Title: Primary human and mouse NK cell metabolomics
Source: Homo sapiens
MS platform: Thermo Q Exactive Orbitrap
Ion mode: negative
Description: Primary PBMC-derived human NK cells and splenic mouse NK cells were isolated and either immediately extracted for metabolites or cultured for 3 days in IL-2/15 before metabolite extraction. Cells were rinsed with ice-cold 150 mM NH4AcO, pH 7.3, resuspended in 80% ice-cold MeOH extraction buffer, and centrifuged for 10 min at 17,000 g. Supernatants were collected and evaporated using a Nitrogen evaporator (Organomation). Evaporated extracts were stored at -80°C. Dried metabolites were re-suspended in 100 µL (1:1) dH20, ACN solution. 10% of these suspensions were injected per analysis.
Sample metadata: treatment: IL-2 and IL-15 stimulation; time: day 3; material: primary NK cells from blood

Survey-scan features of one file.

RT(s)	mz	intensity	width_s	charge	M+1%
440	183.016	6.7e4	19	-	-
440	187.071	6.6e4	34	-	-
440	235.169	3.4e4	78	-	-
443	84.044	2.1e5	19	-	-
443	115.919	1.7e5	19	-	-
443	365.133	1.6e5	16	-	-
443	99.055	1.5e5	19	-	-
443	142.036	1.4e5	19	-	-
443	142.997	1.0e5	16	-	-
443	465.137	9.5e4	19	-	-
443	168.014	9.4e4	16	-	-
443	132.067	9.2e4	12	-	-
443	86.023	9.0e4	60	-	-
443	661.099	7.3e4	16	-	-
443	191.054	7.1e4	34	-	-
443	275.087	6.3e4	13	-	-
443	356.049	6.0e4	16	-	-
443	182.985	3.7e4	13	-	-
446	203.019	1.7e5	16	-	-
446	475.144	1.7e5	13	-	-
446	627.216	1.6e5	13	-	-
446	329.085	1.5e5	13	-	-
446	649.212	1.3e5	13	-	-
446	493.118	1.1e5	22	-	-
446	78.957	9.3e4	9	-	-
446	111.018	9.2e4	35	-	-
446	201.018	9.0e4	22	-	-
446	454.108	8.9e4	32	-	-
446	134.893	8.1e4	22	-	-
446	96.007	6.9e4	19	-	-
446	205.016	6.5e4	13	-	-
446	329.076	5.5e4	13	-	-
446	148.031	4.7e4	16	-	-
450	557.140	1.7e5	16	1	27
450	883.147	1.5e5	13	-	-
450	266.087	1.1e5	16	-	-
450	145.013	1.1e5	94	-	-
450	293.097	1.1e5	13	-	-
450	830.148	1.0e5	13	-	-
450	319.025	9.1e4	13	-	-
450	196.027	8.6e4	19	-	-
450	808.166	8.2e4	13	-	-
450	313.100	6.8e4	13	-	-
450	203.066	6.5e4	10	-	-
450	404.012	6.3e4	13	-	-
450	95.023	5.0e4	13	-	-
450	725.189	5.0e4	13	-	-
450	176.055	5.0e4	22	-	-
450	270.064	4.1e4	13	-	-
453	688.167	1.9e5	13	-	-
453	633.119	8.7e4	13	-	-
453	331.070	7.3e4	41	-	-
453	249.054	7.0e4	13	-	-
453	193.034	6.8e4	29	-	-
453	86.514	6.3e4	16	-	-
453	322.112	5.3e4	29	-	-
453	655.101	4.9e4	13	-	-
453	201.039	2.9e4	13	-	-
456	207.035	8.8e4	13	-	-
456	73.568	4.9e4	13	-	-
456	379.080	3.9e4	19	-	-
456	334.104	3.7e4	16	-	-
456	297.242	2.0e4	16	-	-
456	139.050	1.6e4	13	-	-
460	194.904	1.3e5	23	-	-
460	377.084	1.2e5	19	-	-
460	121.039	9.5e4	19	-	-
460	562.032	7.4e4	10	-	-
460	404.102	5.6e4	16	-	-
460	232.923	4.9e4	23	-	-
460	218.009	4.6e4	13	-	-
460	403.118	4.6e4	13	-	-
460	150.054	3.0e4	16	-	-
460	113.059	2.9e4	124	-	-
460	198.952	2.8e4	16	-	-
460	333.058	2.6e4	16	-	-
460	226.995	2.5e4	16	-	-
460	74.992	2.5e4	16	-	-
460	208.096	1.8e4	19	-	-
463	218.065	1.7e5	29	-	-
463	172.956	1.3e5	16	-	-
463	105.037	1.0e5	13	-	-
463	154.945	9.1e4	16	-	-
463	72.008	8.5e4	16	-	-
463	241.091	6.4e4	13	-	-
463	382.548	4.9e4	13	-	-
463	239.064	4.6e4	13	-	-
463	176.042	4.2e4	13	-	-
463	766.104	3.9e4	16	-	-
463	561.108	2.9e4	13	-	-
463	239.076	2.8e4	16	-	-
463	221.153	1.6e4	13	-	-
466	223.038	1.3e5	19	-	-
466	208.019	1.0e5	13	-	-
466	159.076	8.5e4	16	-	-
466	257.076	6.6e4	16	-	-
466	364.139	5.5e4	16	-	-
466	282.044	4.4e4	16	-	-
466	412.029	2.9e4	13	-	-
466	170.080	2.0e4	16	-	-
466	159.028	1.8e4	16	-	-
466	177.039	1.6e4	16	-	-
469	556.161	2.0e5	16	1	27
469	145.049	1.4e5	22	-	-
469	543.111	1.3e5	13	-	-
469	296.085	1.3e5	16	-	-
469	497.091	1.2e5	13	-	-
469	521.129	1.1e5	19	-	-
469	199.071	1.0e5	16	-	-
469	360.021	1.0e5	16	-	-
469	345.139	8.9e4	13	-	-
469	455.093	8.7e4	13	-	-
469	256.092	5.4e4	13	-	-
469	527.187	4.7e4	13	-	-
469	515.088	4.0e4	10	-	-
469	189.039	3.8e4	51	-	-
469	199.060	3.4e4	41	-	-
469	136.039	2.5e4	19	-	-
469	126.903	2.3e4	31	-	-
469	155.080	2.2e4	16	-	-
472	111.007	1.9e5	67	-	-
472	321.128	1.7e5	32	-	-
472	425.134	1.2e5	16	-	-
472	140.010	1.1e5	16	-	-
472	288.064	1.0e5	19	-	-
472	144.065	9.5e4	22	-	-
472	170.044	9.1e4	16	-	-
472	152.994	8.9e4	13	-	-
472	115.919	6.5e4	19	-	-
472	548.147	5.2e4	16	-	-
472	295.092	4.2e4	13	-	-
472	99.924	3.7e4	25	-	-
472	378.083	3.1e4	19	-	-
472	279.231	3.0e4	57	-	-
472	127.038	2.6e4	80	-	-
472	77.968	2.0e4	470	-	-
475	243.061	2.0e5	12	-	-
475	146.035	1.9e5	19	-	-
475	146.032	1.7e5	16	-	-
475	183.969	1.5e5	19	-	-
475	245.969	1.3e5	19	-	-
475	186.024	1.2e5	22	-	-
475	333.109	1.2e5	12	-	-
475	202.002	1.2e5	22	-	-
475	317.055	1.1e5	12	-	-
475	335.073	1.0e5	13	-	-
475	146.018	8.9e4	15	-	-
475	506.081	8.9e4	16	-	-
475	353.035	8.4e4	16	-	-
475	204.050	8.0e4	15	-	-
475	370.998	8.0e4	12	-	-
475	327.995	7.8e4	12	-	-
475	250.018	6.7e4	16	-	-
475	146.059	5.4e4	15	-	-
475	232.081	5.1e4	16	-	-
475	171.101	3.7e4	161	-	-
475	127.075	3.7e4	48	-	-
475	226.180	2.9e4	97	-	-
475	343.065	2.1e4	32	-	-
478	131.081	2.2e5	19	-	-
478	293.097	2.1e5	15	-	-
478	349.017	1.8e5	15	-	-
478	129.030	1.7e5	15	-	-
478	331.053	1.6e5	15	-	-
478	267.010	1.6e5	12	-	-
478	353.025	1.4e5	19	-	-
478	100.039	1.4e5	25	-	-
478	297.020	9.4e4	16	-	-
478	326.095	8.5e4	12	-	-
478	185.055	6.8e4	12	-	-
478	174.087	6.6e4	16	-	-
478	184.000	6.0e4	19	-	-
478	180.032	4.3e4	64	-	-
478	203.066	4.0e4	12	-	-
478	148.951	3.3e4	42	-	-
478	206.023	2.9e4	12	-	-
481	260.087	5.8e4	12	-	-
481	213.015	5.6e4	16	-	-
485	323.045	7.8e4	10	-	-
488	334.124	1.7e5	19	-	-
488	95.960	1.6e5	16	-	-
488	280.034	1.2e5	10	-	-
488	96.976	5.4e4	319	-	-
488	225.063	4.8e4	13	-	-
488	132.039	4.4e4	13	-	-
488	226.047	4.0e4	16	-	-
488	166.026	3.7e4	13	-	-
488	297.242	2.2e4	52	-	-
488	125.898	2.0e4	13	-	-
488	141.090	1.9e4	96	-	-
491	337.076	2.2e5	13	-	-
491	315.094	2.1e5	13	-	-
491	133.026	1.6e5	13	-	-
491	320.985	1.5e5	13	-	-
491	71.012	1.3e5	19	-	-
491	206.957	1.1e5	13	-	-
491	205.959	8.5e4	16	-	-
491	520.142	8.2e4	13	-	-
491	236.076	7.9e4	25	-	-
491	343.116	7.4e4	13	-	-
